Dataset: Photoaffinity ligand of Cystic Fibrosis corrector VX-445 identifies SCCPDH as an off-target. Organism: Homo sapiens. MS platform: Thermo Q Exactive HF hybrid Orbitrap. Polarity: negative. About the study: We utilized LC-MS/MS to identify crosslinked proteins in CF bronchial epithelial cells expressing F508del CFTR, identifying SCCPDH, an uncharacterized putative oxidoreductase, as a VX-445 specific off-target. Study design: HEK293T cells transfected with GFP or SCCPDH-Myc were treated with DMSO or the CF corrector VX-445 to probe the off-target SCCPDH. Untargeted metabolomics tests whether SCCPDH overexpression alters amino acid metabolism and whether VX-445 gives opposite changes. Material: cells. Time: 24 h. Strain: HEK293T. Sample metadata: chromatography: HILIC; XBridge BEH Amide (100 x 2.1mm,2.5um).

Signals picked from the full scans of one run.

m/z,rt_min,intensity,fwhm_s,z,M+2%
270.985,7.85,2.5e4,4,-,-
78.959,7.85,2.1e5,9,-,-
286.974,7.86,9.4e4,7,-,-
247.047,7.86,4.4e4,4,-,-
146.052,7.86,3.8e4,3,-,-
217.013,7.86,2.7e4,6,-,-
94.995,7.87,4.1e4,6,-,-
344.969,7.88,5.7e4,2,-,-
414.079,7.88,5.9e4,4,-,-
268.916,7.88,4.8e4,4,-,-
216.854,7.88,3.0e4,2,-,-
100.933,7.89,2.4e5,4,-,-
437.023,7.89,2.5e4,7,-,-
415.042,7.90,2.8e4,4,-,-
117.928,7.91,3.8e4,20,-,-
231.023,7.91,3.4e4,5,-,-
104.035,7.91,2.0e5,2,-,-
91.030,7.91,2.4e4,6,-,-
236.015,7.91,2.4e4,14,-,-
131.046,7.93,2.3e5,2,-,-
78.959,7.93,9.5e4,2,-,-
403.149,7.95,4.0e4,5,1,-
963.487,7.95,2.4e4,5,2,-
106.041,7.96,6.9e4,1,-,-
135.029,7.96,8.5e4,21,1,-
113.035,7.96,4.9e4,6,-,-
242.080,7.97,1.9e5,5,1,-
217.083,7.97,3.7e4,5,-,-
91.030,7.98,2.7e4,4,-,-
388.149,7.98,2.6e4,4,-,-
199.033,7.98,3.4e4,6,-,-
354.073,7.98,2.6e4,6,-,-
370.089,7.98,2.9e4,5,-,-
100.933,7.99,2.3e5,7,-,-
144.923,7.99,8.2e4,16,-,-
213.017,7.99,3.2e4,7,-,-
195.008,8.02,8.9e4,5,-,-
88.040,8.02,2.4e4,6,-,-
134.864,8.03,3.2e4,15,-,-
115.920,8.06,1.1e5,8,-,-
146.965,8.09,5.1e4,9,-,-
190.928,8.09,5.2e4,39,-,-
383.115,8.11,4.9e4,6,1,-
134.894,8.11,3.2e4,3,-,-
131.082,8.12,1.1e5,5,-,-
174.088,8.13,9.2e4,5,1,-
132.867,8.16,5.7e4,13,-,-
203.067,8.16,2.9e4,6,-,-
365.002,8.18,3.6e4,3,-,-
238.994,8.19,6.5e4,4,-,-
282.036,8.19,2.3e4,3,-,-
343.020,8.20,1.6e5,3,1,-
386.063,8.20,5.2e4,3,-,-
138.984,8.20,1.1e5,3,-,-
500.073,8.21,4.8e4,3,1,-
270.932,8.21,8.9e4,5,1,-
138.984,8.22,1.2e5,1,-,-
521.133,8.23,1.3e5,4,1,-
285.001,8.23,2.8e4,4,-,-
128.035,8.23,1.9e5,9,-,-
463.023,8.23,2.5e4,12,-,-
480.086,8.24,3.6e4,7,-,-
399.010,8.24,2.9e4,8,-,-
116.928,8.25,1.2e5,1,-,-
202.997,8.25,4.6e4,4,-,-
367.003,8.25,2.8e4,9,-,-
146.045,8.26,1.2e5,4,-,-
349.013,8.27,3.0e4,11,-,-
615.169,8.27,2.5e4,5,-,-
615.156,8.27,8.2e4,6,1,-
252.994,8.27,4.5e4,12,-,-
636.147,8.27,3.8e4,7,-,-
254.078,8.27,3.3e4,6,-,-
306.064,8.27,4.9e4,8,-,-
170.987,8.27,4.3e4,19,-,-
363.029,8.27,2.4e4,8,-,-
78.959,8.28,1.1e5,4,-,-
686.143,8.28,3.7e4,7,-,-
474.059,8.28,3.1e4,8,-,-
273.092,8.28,2.7e4,7,-,-
138.984,8.28,2.0e5,4,-,-
667.080,8.28,3.3e4,4,-,-
187.941,8.29,7.2e4,15,-,-
920.247,8.29,3.8e4,4,-,-
325.991,8.29,3.3e4,6,-,-
354.994,8.29,2.4e4,5,-,-
231.932,8.29,2.4e5,17,-,-
406.002,8.29,2.2e5,6,1,-
635.144,8.29,1.5e5,7,-,-
76.521,8.29,5.9e4,7,-,-
447.004,8.29,4.5e4,4,-,-
111.008,8.29,2.9e4,3,-,-
228.996,8.29,2.5e4,9,-,-
191.019,8.30,2.5e5,8,-,-
170.991,8.30,9.1e4,13,-,-
288.066,8.30,5.6e4,6,-,-
381.019,8.30,2.9e4,12,-,-
201.001,8.30,2.6e4,6,-,-
138.984,8.30,2.3e5,6,-,-
272.089,8.30,2.2e5,7,-,-
